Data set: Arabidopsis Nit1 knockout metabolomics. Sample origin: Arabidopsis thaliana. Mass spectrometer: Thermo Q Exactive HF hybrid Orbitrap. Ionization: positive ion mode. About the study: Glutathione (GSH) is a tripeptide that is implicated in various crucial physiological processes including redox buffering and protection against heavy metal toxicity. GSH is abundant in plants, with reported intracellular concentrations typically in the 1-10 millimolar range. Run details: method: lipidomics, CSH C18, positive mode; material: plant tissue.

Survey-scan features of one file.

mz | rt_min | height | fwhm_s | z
351.155 | 0.46 | 6.5e5 | 2 | -
300.200 | 0.46 | 5.6e5 | 1 | -
125.096 | 0.46 | 5.4e5 | 2 | -
191.110 | 0.46 | 5.3e5 | 1 | -
305.248 | 0.46 | 5.1e5 | 1 | -
169.086 | 0.46 | 5.1e5 | 2 | -
186.113 | 0.46 | 5.0e5 | 2 | -
282.207 | 0.46 | 4.6e5 | 1 | -
247.184 | 0.47 | 2.3e6 | 2 | -
353.135 | 0.47 | 2.0e6 | 2 | -
381.166 | 0.47 | 1.9e6 | 2 | 1
198.149 | 0.47 | 1.7e6 | 3 | -
357.059 | 0.47 | 1.7e6 | 1 | -
182.027 | 0.47 | 1.7e6 | 2 | -
146.059 | 0.47 | 1.2e6 | 7 | -
289.231 | 0.47 | 9.6e5 | 2 | -
138.128 | 0.47 | 7.2e5 | 2 | -
270.218 | 0.47 | 5.9e5 | 2 | -
165.091 | 0.47 | 5.9e5 | 3 | -
200.128 | 0.47 | 5.3e6 | 2 | 1
200.018 | 0.47 | 2.5e6 | 2 | -
258.134 | 0.47 | 1.8e6 | 2 | -
144.048 | 0.47 | 1.6e6 | 2 | -
147.092 | 0.47 | 1.2e6 | 1 | -
325.249 | 0.47 | 1.0e6 | 2 | -
265.141 | 0.47 | 8.8e5 | 2 | -
182.118 | 0.47 | 7.4e5 | 2 | -
279.063 | 0.47 | 7.1e5 | 2 | -
235.148 | 0.47 | 5.6e5 | 1 | -
149.117 | 0.48 | 3.6e6 | 2 | -
199.144 | 0.48 | 2.7e6 | 2 | -
212.092 | 0.48 | 1.7e6 | 2 | -
167.107 | 0.48 | 1.3e6 | 3 | -
205.097 | 0.48 | 1.2e6 | 1 | -
277.084 | 0.48 | 1.2e6 | 1 | -
150.095 | 0.48 | 9.8e5 | 1 | -
396.223 | 0.48 | 8.4e5 | 1 | -
244.155 | 0.48 | 6.1e5 | 3 | -
185.118 | 0.48 | 6.0e5 | 2 | -
237.109 | 0.49 | 4.5e6 | 1 | -
128.053 | 0.49 | 3.9e6 | 1 | -
159.065 | 0.49 | 3.6e6 | 2 | -
242.175 | 0.49 | 2.8e6 | 1 | -
217.107 | 0.49 | 2.5e6 | 2 | -
239.128 | 0.49 | 2.3e6 | 2 | 1
257.042 | 0.49 | 1.8e6 | 1 | -
230.007 | 0.49 | 1.6e6 | 1 | -
212.165 | 0.49 | 1.5e6 | 2 | -
230.175 | 0.49 | 1.4e6 | 2 | -
251.185 | 0.49 | 1.3e6 | 1 | -
179.107 | 0.49 | 1.2e6 | 2 | -
256.155 | 0.49 | 1.2e6 | 3 | -
284.186 | 0.49 | 1.1e6 | 2 | -
235.073 | 0.49 | 9.1e5 | 1 | -
234.134 | 0.49 | 8.7e5 | 1 | -
157.134 | 0.49 | 6.8e5 | 1 | -
214.144 | 0.49 | 5.8e5 | 2 | -
274.129 | 0.49 | 5.0e5 | 2 | -
209.201 | 0.49 | 3.0e6 | 2 | -
200.165 | 0.49 | 2.6e6 | 2 | -
184.133 | 0.49 | 1.8e6 | 2 | -
181.134 | 0.49 | 9.8e5 | 1 | -
447.177 | 0.49 | 6.0e5 | 2 | -
152.071 | 0.49 | 5.9e5 | 2 | -
149.060 | 0.49 | 5.3e5 | 2 | -
216.196 | 0.50 | 3.5e6 | 2 | 1
181.122 | 0.50 | 1.2e6 | 4 | -
168.102 | 0.50 | 1.1e6 | 2 | -
144.982 | 0.50 | 6.3e5 | 6 | -
274.202 | 0.50 | 4.7e5 | 3 | -
282.147 | 0.50 | 3.2e6 | 2 | 1
207.159 | 0.50 | 3.0e6 | 2 | -
266.173 | 0.50 | 2.1e6 | 2 | -
211.133 | 0.50 | 1.1e6 | 4 | 1
251.125 | 0.50 | 1.1e6 | 2 | -
183.078 | 0.50 | 7.9e5 | 2 | -
224.186 | 0.50 | 6.0e5 | 2 | -
180.175 | 0.50 | 6.0e5 | 2 | -
280.227 | 0.50 | 4.8e5 | 1 | -
209.118 | 0.50 | 4.6e5 | 2 | -
163.133 | 0.51 | 4.8e6 | 2 | 1
214.180 | 0.51 | 1.3e6 | 3 | 1
154.123 | 0.51 | 1.1e6 | 2 | -
246.170 | 0.51 | 9.5e5 | 2 | -
229.144 | 0.51 | 7.1e5 | 5 | -
180.160 | 0.51 | 5.4e5 | 2 | -
326.233 | 0.51 | 5.1e5 | 2 | -
191.143 | 0.51 | 5.0e5 | 2 | -
209.154 | 0.51 | 4.9e5 | 4 | -
215.139 | 0.52 | 1.9e6 | 2 | -
227.128 | 0.52 | 1.7e6 | 2 | 1
430.244 | 0.52 | 7.5e5 | 2 | -
151.112 | 0.52 | 6.2e5 | 3 | -
282.204 | 0.52 | 6.0e5 | 2 | -
195.102 | 0.52 | 5.3e5 | 2 | -
130.159 | 0.53 | 3.1e6 | 6 | -
216.138 | 0.53 | 2.4e6 | 2 | 1
230.212 | 0.53 | 1.1e6 | 2 | -
214.080 | 0.53 | 9.9e5 | 3 | -
264.233 | 0.53 | 4.8e5 | 2 | -
